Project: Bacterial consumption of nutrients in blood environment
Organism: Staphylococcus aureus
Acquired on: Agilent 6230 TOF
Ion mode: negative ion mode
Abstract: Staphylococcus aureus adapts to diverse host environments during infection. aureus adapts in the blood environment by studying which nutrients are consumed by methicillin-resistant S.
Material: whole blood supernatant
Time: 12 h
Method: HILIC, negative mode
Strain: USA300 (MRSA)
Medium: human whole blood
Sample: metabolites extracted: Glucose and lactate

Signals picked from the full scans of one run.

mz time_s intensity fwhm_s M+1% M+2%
716.781 722 6.2e3 15 - -
294.885 723 1.1e4 47 - -
182.027 723 6.4e3 5 - -
492.845 723 6.1e3 34 - -
544.843 724 1.0e4 82 - -
254.939 724 8.1e3 6 - -
654.805 724 6.0e3 41 - -
476.858 725 1.2e4 73 - -
190.933 725 1.1e4 6 - -
136.992 725 8.4e3 11 - -
320.894 725 7.0e3 8 - -
658.817 725 6.7e3 33 - -
628.806 725 6.1e3 62 - -
250.954 725 6.0e3 5 - -
258.930 726 1.7e4 15 - -
240.950 726 1.7e4 16 - -
306.932 726 1.3e4 13 - -
318.916 726 9.2e3 27 - -
294.943 726 8.9e3 40 - -
316.924 726 8.8e3 5 - -
586.824 726 8.7e3 61 - -
216.951 726 8.4e3 9 - -
690.781 726 6.1e3 47 - -
550.850 726 6.1e3 60 - -
155.978 726 6.0e3 9 - -
1021.645 727 1.2e4 8 - -
298.935 727 8.9e3 31 - -
386.899 727 6.1e3 9 - -
191.944 728 6.7e3 37 - -
246.852 729 2.1e4 17 - -
140.866 729 2.1e4 21 - -
250.847 729 1.6e4 17 - -
186.855 729 1.0e4 21 - -
254.921 729 6.5e3 8 - -
188.892 730 2.4e4 18 - -
248.849 730 2.1e4 16 - -
192.887 730 1.5e4 17 - -
195.854 730 8.9e3 10 - -
200.919 730 6.6e3 14 - -
324.758 730 6.3e3 16 - -
198.924 731 8.4e3 16 - -
199.849 731 7.5e3 14 - -
252.899 731 6.8e3 16 - -
252.843 731 6.7e3 17 - -
265.937 731 6.1e3 11 - -
289.938 732 1.5e4 51 - -
278.912 732 8.8e3 27 - -
197.852 732 8.4e3 16 - -
404.912 732 6.1e3 4 - -
112.039 732 5.9e3 8 - -
402.912 734 1.2e4 38 - -
262.934 734 1.1e4 44 - -
522.851 734 9.7e3 59 - -
175.827 734 8.1e3 21 - -
132.919 735 8.0e3 12 - -
273.959 735 6.2e3 27 - -
330.918 735 6.1e3 19 - -
284.930 736 2.6e4 55 - -
392.895 736 1.0e4 87 - -
652.807 736 7.9e3 45 - -
316.921 737 8.8e3 22 - -
286.929 737 6.4e3 21 - -
419.894 738 8.3e3 38 - -
254.929 738 7.4e3 7 - -
144.920 739 1.5e4 29 - -
294.938 739 7.3e3 13 - -
1038.000 740 7.3e3 8 - -
283.934 740 6.3e3 31 - -
305.918 741 1.2e4 41 - -
136.988 741 8.2e3 8 - -
678.807 741 7.3e3 36 - -
632.815 742 1.5e4 48 - -
233.951 742 6.9e3 39 - -
420.892 743 8.7e3 72 - -
694.788 743 8.3e3 45 - -
220.960 743 7.0e3 20 - -
388.882 744 8.8e3 15 - -
418.892 745 3.4e4 44 - -
548.848 745 1.5e4 50 34 -
762.771 745 6.4e3 45 - -
528.858 745 6.0e3 21 - -
502.858 746 2.5e4 61 - -
590.835 746 8.9e3 66 - -
486.878 747 1.7e4 62 30 -
175.959 747 1.7e4 60 - -
1021.603 747 1.1e4 9 - -
234.944 747 6.5e3 25 - -
564.829 748 1.7e4 41 24 -
538.832 749 1.2e4 39 - -
408.873 749 1.1e4 31 - -
668.789 749 8.4e3 41 - -
700.800 750 7.3e3 58 - -
528.862 750 6.3e3 20 - -
388.886 751 8.5e3 6 - -
720.792 751 6.8e3 38 - -
658.817 751 6.1e3 21 - -
606.816 752 1.3e4 61 - -
532.861 752 6.1e3 13 - -
1037.986 753 7.8e3 19 - -
616.835 754 1.1e4 55 - -
1021.618 754 1.1e4 11 - -
736.773 754 8.0e3 49 - -
1022.654 754 7.7e3 14 63 -
516.849 755 7.4e3 50 - -
488.876 756 6.1e3 50 - -
542.846 758 7.5e3 42 - -
257.950 758 6.4e3 9 - -
412.893 759 1.3e4 40 - -
110.984 760 1.3e4 36 - -
378.138 760 9.4e3 6 - -
262.940 760 8.3e3 9 - -
231.955 761 2.4e4 38 - -
388.892 761 9.1e3 6 - -
250.848 761 7.1e3 7 - -
596.832 761 6.0e3 11 - -
350.921 762 9.9e3 43 - -
168.957 762 8.8e3 18 - -
184.949 762 7.6e3 34 - -
554.854 762 7.2e3 20 - -
189.958 762 7.2e3 32 - -
396.911 762 6.7e3 36 - -
171.833 763 1.0e4 42 - -
186.964 763 8.4e3 29 - -
612.828 763 8.4e3 60 - -
248.849 763 7.7e3 7 - -
246.947 763 7.2e3 5 - -
220.962 764 1.4e4 36 - -
190.948 764 1.3e4 12 - -
136.987 764 1.2e4 13 - -
528.850 764 6.3e3 31 - -
370.913 764 6.2e3 12 - -
205.957 765 8.8e3 46 - -
262.943 765 8.4e3 18 - -
508.865 765 7.9e3 39 - -
480.871 765 6.7e3 38 - -
346.905 766 9.4e3 49 - -
482.870 766 6.6e3 29 - -
281.938 768 1.1e4 33 - -
554.842 768 6.8e3 10 - -
386.896 769 1.4e4 46 - -
396.901 769 7.3e3 24 - -
518.844 769 6.9e3 11 - -
1021.603 770 1.2e4 7 - -
111.863 770 8.7e3 15 - -
136.991 770 7.8e3 6 - -
306.935 771 2.9e4 39 - -
486.868 771 1.1e4 9 - -
460.872 771 7.0e3 14 - -
512.848 771 6.5e3 42 - -
612.818 771 6.3e3 19 - -
574.826 771 6.2e3 23 - -
202.962 772 1.3e4 29 - -
90.131 772 1.2e4 5 - -
402.895 772 8.7e3 14 - -
283.937 772 8.3e3 44 - -
400.901 772 8.0e3 31 - -
248.849 772 6.2e3 8 - -
176.828 773 1.6e4 31 - -
538.831 773 7.7e3 22 - -
522.843 773 6.6e3 19 - -
586.819 773 6.4e3 6 - -
542.841 774 6.1e3 6 - -
382.897 775 6.4e3 37 - -
408.882 776 8.8e3 18 - -
518.838 776 6.2e3 28 - -
508.856 777 6.6e3 20 - -
340.924 778 1.8e4 57 24 -
164.835 778 1.7e4 20 - -
254.940 779 3.0e4 25 - -
334.920 779 2.1e4 60 - -
324.928 779 2.1e4 43 23 -
358.921 779 1.0e4 68 - -
223.948 779 7.0e3 32 - -
250.946 780 3.2e4 45 - -
292.937 780 2.2e4 44 - -
308.931 781 2.1e4 89 - -
178.961 781 1.9e4 9 - -
90.131 781 1.5e4 8 - -
318.920 781 1.3e4 48 - -
175.964 781 8.5e3 16 - -
360.914 781 8.3e3 48 - -
400.904 781 8.3e3 16 - -
110.992 781 6.7e3 12 - -
460.868 781 6.4e3 23 - -
524.840 781 6.1e3 76 - -
316.928 782 3.0e4 45 - -
224.944 782 1.7e4 35 - -
342.927 782 1.2e4 34 - -
321.204 782 1.1e4 8 - -
162.962 782 1.1e4 39 - -
268.937 782 1.1e4 81 - -
136.999 782 9.2e3 10 - -
362.914 782 8.6e3 14 - -
376.904 782 8.0e3 15 - -
424.887 782 7.8e3 43 - -
388.895 782 7.0e3 11 - -
246.944 782 7.0e3 24 - -
300.924 783 2.8e4 43 - -
299.932 783 9.8e3 43 - -
408.890 783 7.6e3 7 - -
1038.007 784 8.8e3 17 - -
317.925 784 6.5e3 26 - -
474.858 784 6.3e3 18 - -
171.065 784 6.0e3 9 - -
402.897 785 7.2e3 25 - -
262.931 785 7.1e3 10 - -
186.968 786 6.7e3 10 - -
514.859 786 6.1e3 15 - -
410.893 787 9.4e3 77 - -
198.963 787 6.5e3 5 - -
412.892 787 6.2e3 5 - -
144.924 788 1.7e4 100 - -
90.136 788 1.4e4 14 - -
326.919 788 1.2e4 45 - -
137.005 788 1.1e4 19 - -
322.916 788 6.5e3 31 - -
482.862 790 7.8e3 28 - -
416.901 790 7.4e3 22 - -
374.912 790 7.0e3 9 - -
181.976 790 6.1e3 35 - -
220.959 791 1.4e4 71 - -
398.897 791 6.0e3 8 - -
346.903 792 6.5e3 49 - -
196.950 793 9.2e3 21 - -
388.889 793 7.4e3 16 - -
236.962 793 6.3e3 24 - -
390.905 794 9.9e3 24 - -
194.967 795 1.8e4 23 - -
206.964 795 1.1e4 21 - -
342.924 795 7.8e3 31 - -
283.936 795 7.6e3 13 - -
368.902 795 5.9e3 11 - -
394.895 796 8.9e3 191 - -
400.900 796 7.2e3 11 - -
416.892 796 6.7e3 12 - -
408.893 797 9.0e3 42 - -
205.959 798 7.4e3 38 - -
255.953 798 6.1e3 19 - -
302.916 799 8.8e3 112 - -
474.864 799 7.1e3 10 - -
192.973 801 1.5e4 22 - -
324.924 801 1.2e4 25 - -
216.948 801 9.2e3 13 - -
508.861 801 6.7e3 28 - -
392.894 802 8.9e3 119 - -
111.864 803 1.3e4 16 - -
374.906 804 7.8e3 43 - -
262.927 804 7.3e3 25 - -
265.944 804 6.9e3 18 - -
462.868 804 6.5e3 27 - -
217.021 804 6.3e3 21 - -
398.891 805 6.4e3 25 - -
460.875 805 6.4e3 5 - -
1038.007 806 8.7e3 8 - -
388.883 806 6.4e3 5 - -
296.978 807 2.3e4 151 - -
198.962 807 6.9e3 12 - -
283.005 808 1.8e4 148 - -
474.857 808 6.1e3 21 - -
1065.926 808 5.9e3 113 - -
250.951 809 1.4e4 19 - -
211.968 809 1.2e4 160 - -
482.865 809 7.2e3 42 - -
216.945 810 8.8e3 21 - -
175.970 810 7.5e3 7 - -
398.895 811 7.1e3 34 - -
235.952 811 6.4e3 9 - -
111.000 812 6.0e3 25 - -
446.882 812 6.0e3 27 - -
416.902 813 6.7e3 28 - -
234.914 813 6.0e3 24 - -
216.021 815 9.8e3 73 - -
135.971 815 9.1e3 152 - -
368.898 815 7.4e3 30 - -
281.006 816 9.4e3 61 - -
175.968 816 7.8e3 89 - -
514.869 816 6.3e3 12 - -
656.879 818 9.8e3 125 - -
400.902 818 8.9e3 48 - -
322.912 818 6.3e3 29 - -
462.870 818 6.2e3 20 - -
281.935 819 6.2e3 18 - -
209.972 820 1.9e4 162 - -
217.017 820 6.6e3 7 - -
212.964 821 1.8e4 158 - -
196.947 821 8.8e3 17 - -
388.888 821 7.3e3 15 - -
273.952 821 6.8e3 47 - -
90.131 822 1.5e4 8 - -
284.935 822 9.7e3 10 - -
266.938 822 9.4e3 29 - -
220.960 826 1.1e4 8 - -
550.844 826 6.1e3 29 - -
198.963 828 8.4e3 10 - -
160.972 828 8.3e3 35 - -
90.137 829 1.6e4 9 - -
466.870 829 6.4e3 30 - -
1022.578 830 8.7e3 12 - -
258.926 831 7.3e3 24 - -
196.949 832 9.9e3 79 - -
410.894 832 8.1e3 47 - -
1038.007 833 8.2e3 19 - -
250.953 834 9.9e3 11 - -
137.004 834 9.2e3 41 - -
186.970 835 7.3e3 30 - -
234.916 835 6.5e3 13 - -
370.897 835 6.2e3 92 - -
128.967 836 1.6e4 99 - -
235.951 837 8.5e3 31 - -
262.926 837 6.8e3 13 - -
408.896 838 7.7e3 22 - -
232.931 839 1.4e4 9 - -
111.863 841 1.3e4 6 - -
232.926 842 1.7e4 25 - -
364.922 843 8.0e3 36 - -
374.909 843 6.9e3 37 - -
476.855 843 6.7e3 15 - -
262.923 843 6.4e3 31 - -
374.905 845 7.2e3 40 - -
1021.631 847 1.2e4 7 - -
416.901 847 6.4e3 32 - -
90.131 848 1.6e4 18 - -
222.950 849 9.5e3 41 - -
235.953 849 8.5e3 15 - -
362.916 850 8.6e3 15 - -
250.957 850 8.0e3 13 - -
192.970 852 2.2e4 90 - -
524.836 852 6.0e3 39 - -
294.950 853 6.3e3 15 - -
300.913 854 1.1e4 6 - -
234.912 855 6.6e3 26 - -
338.900 855 6.1e3 14 - -
482.862 856 6.6e3 16 - -
178.842 856 6.2e3 116 - -
156.963 856 6.0e3 39 - -
1021.637 857 1.3e4 8 - -
322.912 857 6.1e3 32 - -
194.957 858 2.0e4 37 - -
160.971 861 8.2e3 14 - -
172.944 862 3.1e4 168 - -
498.844 862 6.2e3 10 - -
294.947 863 6.5e3 10 - -
262.926 863 6.4e3 12 - -
362.914 864 7.6e3 10 - -
186.971 866 8.2e3 71 - -
1021.587 867 1.3e4 10 - -
446.890 867 6.3e3 10 - -
392.898 867 6.2e3 9 - -
262.922 869 6.6e3 8 - -
217.021 869 6.5e3 12 - -
157.008 870 1.7e4 169 - -
290.936 871 1.0e4 13 - -
364.922 871 9.3e3 18 - -
111.868 874 1.4e4 6 - -
258.925 875 7.3e3 56 - -
324.918 875 6.2e3 20 - -
196.953 877 7.4e3 5 - -
194.960 878 2.0e4 12 - -
346.902 878 6.2e3 69 - -
294.949 879 7.4e3 21 - -
508.862 879 7.0e3 79 - -
240.939 881 7.1e3 5 - -
294.889 881 6.5e3 47 - -
456.859 881 6.3e3 102 - -
232.923 882 1.8e4 70 - -
316.938 883 1.3e4 23 - -
550.846 883 6.4e3 52 - -
300.914 884 1.3e4 43 - -
284.932 884 7.4e3 38 - -
1023.573 884 6.2e3 14 - -
368.895 885 9.1e3 97 - -
231.955 885 7.4e3 25 - -
217.021 885 5.9e3 9 - -
198.964 886 9.6e3 204 - -
416.902 887 7.0e3 25 - -
340.920 888 7.8e3 51 - -
266.937 889 6.7e3 18 - -
410.896 890 6.9e3 8 - -
262.924 890 6.1e3 18 - -
1023.563 891 5.9e3 6 71 -
182.989 892 1.7e4 182 - -
216.940 892 9.2e3 87 - -
194.970 893 1.9e4 18 - -
90.134 893 1.6e4 16 - -
474.860 894 6.3e3 62 - -
308.924 896 7.3e3 12 - -
203.965 896 6.3e3 82 - -
250.960 898 9.5e3 61 - -
446.895 899 7.8e3 16 - -
528.847 899 6.1e3 15 - -
194.935 900 1.9e4 18 - -
232.926 900 1.6e4 33 - -
281.007 900 9.4e3 42 - -
374.907 900 7.1e3 32 - -
76.958 900 6.0e3 228 - -
111.866 902 1.4e4 19 - -
542.836 902 6.2e3 10 - -
482.866 903 7.7e3 43 - -
324.920 903 6.7e3 5 - -
524.841 903 6.0e3 21 - -
